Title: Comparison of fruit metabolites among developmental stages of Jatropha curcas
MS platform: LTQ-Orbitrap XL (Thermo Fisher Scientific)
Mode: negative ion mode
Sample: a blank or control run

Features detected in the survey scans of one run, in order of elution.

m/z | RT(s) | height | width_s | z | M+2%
350.104 | 15 | 5.3e4 | 14 | - | -
1163.680 | 15 | 3.1e4 | 12 | - | -
199.188 | 16 | 6.6e4 | 9 | - | -
576.979 | 18 | 3.8e4 | 16 | - | -
199.184 | 20 | 6.6e4 | 16 | - | -
1197.646 | 20 | 3.3e4 | 16 | - | -
878.333 | 25 | 3.3e4 | 12 | - | -
1099.677 | 27 | 4.9e4 | 12 | - | -
1136.659 | 27 | 3.8e4 | 20 | - | -
1042.609 | 29 | 3.5e4 | 12 | - | -
649.364 | 31 | 2.9e4 | 28 | - | -
576.957 | 34 | 4.7e4 | 18 | - | -
892.315 | 34 | 2.9e4 | 9 | - | -
577.005 | 39 | 5.4e4 | 16 | - | -
146.939 | 39 | 4.9e4 | 12 | - | -
198.106 | 39 | 3.3e4 | 16 | - | -
577.058 | 39 | 3.0e4 | 16 | - | -
447.082 | 41 | 3.3e4 | 16 | - | -
577.090 | 41 | 3.1e4 | 27 | - | -
1181.436 | 43 | 3.4e4 | 94 | - | -
1136.660 | 47 | 3.5e4 | 9 | - | -
1041.608 | 50 | 4.5e4 | 46 | - | -
577.258 | 52 | 6.4e4 | 25 | - | -
385.082 | 52 | 4.8e4 | 25 | - | -
199.165 | 54 | 7.1e4 | 12 | - | -
964.506 | 54 | 4.9e4 | 53 | - | -
350.104 | 54 | 3.5e4 | 16 | - | -
348.920 | 54 | 3.2e4 | 20 | - | -
577.212 | 57 | 4.7e4 | 18 | - | -
409.889 | 57 | 3.4e4 | 21 | - | -
199.162 | 59 | 6.7e4 | 14 | - | -
318.936 | 59 | 4.6e4 | 39 | - | -
366.113 | 59 | 3.8e4 | 21 | - | -
252.996 | 59 | 3.2e4 | 12 | - | -
577.165 | 61 | 3.2e4 | 21 | - | -
256.935 | 63 | 4.3e4 | 39 | - | -
194.917 | 63 | 3.4e4 | 43 | - | -
577.266 | 63 | 2.9e4 | 18 | - | -
220.966 | 64 | 4.4e4 | 28 | - | -
577.241 | 66 | 6.1e4 | 25 | - | -
